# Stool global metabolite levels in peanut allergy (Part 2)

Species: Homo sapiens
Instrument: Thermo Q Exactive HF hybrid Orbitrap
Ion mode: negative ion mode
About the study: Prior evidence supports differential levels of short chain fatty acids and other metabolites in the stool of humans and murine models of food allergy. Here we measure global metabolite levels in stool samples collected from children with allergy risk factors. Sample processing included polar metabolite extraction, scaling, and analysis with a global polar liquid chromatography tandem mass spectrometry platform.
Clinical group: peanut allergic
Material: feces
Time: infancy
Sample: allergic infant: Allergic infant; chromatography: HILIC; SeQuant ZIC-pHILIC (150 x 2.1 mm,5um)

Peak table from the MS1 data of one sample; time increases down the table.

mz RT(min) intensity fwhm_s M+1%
116.0937 11.98 1.5e5 14 -
121.0286 11.98 1.2e5 19 -
132.0572 11.98 8.7e4 14 -
233.1545 11.98 5.4e4 8 -
85.0283 12.02 2.1e5 16 -
154.0111 12.02 1.4e5 13 -
156.0295 12.02 9.8e4 11 -
301.0656 12.02 9.5e4 10 -
318.1305 12.02 9.3e4 16 -
114.0552 12.02 8.7e4 18 -
111.0189 12.02 6.9e4 16 -
264.1090 12.02 6.7e4 8 -
235.1702 12.02 5.8e4 8 -
206.9963 12.02 5.6e4 12 -
316.0647 12.02 4.8e4 8 -
299.1359 12.05 3.0e5 14 -
87.0440 12.05 3.0e5 32 -
241.0926 12.05 2.7e5 18 -
355.0881 12.05 1.9e5 13 -
151.0391 12.05 1.7e5 88 -
308.0987 12.05 1.3e5 13 -
342.0647 12.05 1.1e5 16 -
160.0609 12.05 1.1e5 6 -
142.0501 12.05 8.6e4 11 -
389.1303 12.05 7.2e4 14 -
415.1093 12.05 6.4e4 9 -
294.0834 12.05 6.1e4 18 -
76.9689 12.05 5.3e4 5 -
90.9701 12.07 1.9e5 12 -
224.0232 12.07 1.8e5 20 -
202.0351 12.07 1.8e5 17 -
74.0236 12.07 1.3e5 18 -
632.2046 12.07 1.0e5 26 -
209.0929 12.07 8.2e4 10 -
90.0268 12.07 7.4e4 13 -
145.0499 12.07 6.2e4 14 -
80.0106 12.07 6.0e4 17 -
146.6400 12.07 6.0e4 6 -
374.1296 12.07 5.9e4 6 -
138.0188 12.07 5.5e4 16 -
205.0710 12.07 5.5e4 12 -
147.4198 12.07 5.4e4 11 -
209.0299 12.07 4.9e4 13 -
126.5124 12.10 1.9e5 10 -
297.0976 12.10 9.7e4 11 -
253.1192 12.10 8.1e4 15 -
132.0563 12.10 8.0e4 13 -
143.1015 12.10 5.4e4 21 -
294.0652 12.10 4.8e4 11 -
264.0724 12.10 4.6e4 19 -
419.1307 12.10 4.5e4 8 -
289.1404 12.10 4.3e4 11 -
163.0065 12.12 4.7e4 8 -
236.0772 12.12 4.6e4 18 -
128.0345 12.15 2.4e5 10 -
101.0599 12.15 1.6e5 21 -
243.0507 12.15 1.4e5 16 -
96.9687 12.15 1.3e5 43 -
115.0391 12.15 6.9e4 41 -
96.9763 12.15 6.9e4 12 -
131.0706 12.15 6.4e4 17 -
129.5071 12.15 5.1e4 8 -
260.1249 12.15 4.9e4 10 -
94.9627 12.15 4.7e4 27 -
173.0086 12.17 3.3e5 17 -
259.1410 12.17 1.4e5 31 -
234.0253 12.17 1.1e5 17 -
89.0386 12.17 9.1e4 28 -
108.0414 12.17 8.0e4 10 -
304.1150 12.17 5.7e4 16 -
76.9690 12.17 4.6e4 8 -
95.9792 12.19 7.3e4 8 -
248.0235 12.19 7.1e4 14 -
223.0458 12.19 6.0e4 10 -
111.0192 12.19 5.2e4 7 -
134.9604 12.19 4.9e4 7 -
90.9703 12.21 2.6e5 27 -
144.9750 12.21 2.6e5 25 -
211.0243 12.21 1.7e5 12 -
189.0511 12.21 1.4e5 13 -
90.0265 12.21 8.8e4 23 -
171.1384 12.21 5.4e4 10 -
159.0038 12.21 4.6e4 8 -
487.1666 12.24 1.1e5 22 -
89.0081 12.24 1.1e5 30 -
329.0735 12.24 9.9e4 8 -
247.0933 12.24 9.6e4 17 -
216.0507 12.24 8.3e4 18 -
74.9925 12.24 8.2e4 24 -
322.1143 12.24 7.6e4 8 -
91.0389 12.24 5.6e4 15 -
199.0244 12.24 5.0e4 7 -
235.1698 12.24 5.0e4 4 -
162.0403 12.26 8.9e4 8 -
165.0402 12.26 8.6e4 11 -
388.1835 12.26 7.3e4 11 -
132.0659 12.26 5.8e4 11 -
143.0395 12.26 5.7e4 12 -
257.1253 12.28 2.8e5 15 -
245.1250 12.28 1.4e5 19 -
131.0818 12.31 2.2e5 10 -
116.9992 12.31 8.6e4 13 -
128.9916 12.33 3.1e5 15 -
159.0655 12.33 2.2e5 16 -
129.5072 12.33 2.0e5 13 -
146.6400 12.33 1.6e5 16 -
77.9431 12.33 1.4e5 9 -
338.0264 12.33 1.3e5 9 33
187.0091 12.33 1.2e5 10 -
77.7883 12.33 5.5e4 15 -
77.7397 12.33 4.4e4 20 -
124.0396 12.33 4.3e4 27 -
117.9982 12.36 1.3e5 12 -
415.0004 12.36 1.3e5 16 -
86.3672 12.36 1.0e5 13 -
77.9465 12.36 7.5e4 14 -
96.2298 12.36 6.5e4 17 -
275.0885 12.36 6.5e4 9 -
70.7004 12.36 6.1e4 16 -
117.2958 12.36 5.8e4 13 -
146.4740 12.36 5.7e4 17 -
76.9688 12.36 5.5e4 20 -
121.7908 12.36 5.1e4 14 -
139.0007 12.38 3.5e5 10 -
77.7597 12.38 7.0e4 13 -
287.0385 12.38 6.8e4 9 -
77.8277 12.38 5.9e4 15 -
138.5723 12.38 4.6e4 12 -
147.0931 12.41 3.5e5 18 -
117.3192 12.41 3.4e5 10 -
116.7184 12.41 3.3e5 7 -
117.0054 12.41 2.3e5 9 -
147.0083 12.41 1.8e5 13 -
147.4196 12.41 1.5e5 14 -
107.8869 12.41 1.3e5 4 -
77.8157 12.41 1.2e5 9 -
319.0126 12.41 6.8e4 16 -
86.3695 12.41 6.5e4 13 -
77.7940 12.41 6.0e4 15 -
77.7873 12.41 5.9e4 16 -
121.7946 12.41 5.6e4 7 -
138.5761 12.41 5.5e4 12 -
111.0189 12.41 5.5e4 29 -
77.8227 12.41 5.0e4 14 -
77.8553 12.41 4.9e4 21 -
70.7015 12.41 4.4e4 16 -
96.2320 12.43 5.6e4 13 -
70.6985 12.43 5.4e4 16 -
121.7925 12.43 5.3e4 17 -
107.8854 12.43 5.0e4 19 -
77.9467 12.43 4.8e4 21 -
341.1086 12.46 3.2e5 32 -
150.0366 12.46 2.4e5 18 -
117.0637 12.46 2.2e5 16 -
144.0743 12.46 1.3e5 5 -
107.8837 12.46 7.5e4 18 -
86.3677 12.46 4.8e4 19 -
122.0240 12.48 2.2e5 22 -
178.0432 12.48 1.5e5 17 -
159.0291 12.48 1.4e5 13 -
131.0705 12.48 1.2e5 22 -
489.1458 12.48 9.8e4 20 -
176.0557 12.48 9.6e4 7 -
77.8167 12.48 5.3e4 21 -
175.0238 12.50 1.6e5 13 -
121.0286 12.50 1.6e5 9 -
223.0278 12.50 1.4e5 9 -
139.0007 12.50 1.4e5 9 -
404.1200 12.50 1.4e5 14 -
202.9869 12.50 1.1e5 21 -
313.0923 12.50 1.0e5 16 -
77.8286 12.50 4.5e4 5 -
358.1620 12.52 2.8e5 10 -
115.0755 12.52 1.1e5 25 -
74.0318 12.52 7.4e4 16 -
74.0237 12.52 4.3e4 9 -
159.0656 12.54 1.7e5 24 -
164.0710 12.54 1.2e5 10 -
260.1249 12.54 9.3e4 12 -
835.2836 12.54 8.4e4 13 -
300.0836 12.54 8.0e4 13 -
89.0079 12.54 7.3e4 12 -
117.0548 12.54 7.2e4 14 -
230.0126 12.54 6.2e4 8 -
93.0001 12.54 4.7e4 9 -
85.0285 12.56 1.6e5 10 -
132.0296 12.56 5.8e4 23 -
165.0186 12.56 5.6e4 5 -
171.1380 12.56 5.3e4 7 -
143.1072 12.58 1.4e5 22 -
234.0616 12.58 9.0e4 14 -
128.0347 12.58 8.4e4 18 -
74.9927 12.58 8.2e4 11 -
114.0550 12.58 7.3e4 15 -
146.0169 12.58 6.7e4 4 -
129.0548 12.58 6.0e4 10 -
92.0204 12.58 4.4e4 41 -
166.0140 12.60 1.6e5 22 -
189.0396 12.60 8.7e4 12 -
388.1838 12.60 7.8e4 10 -
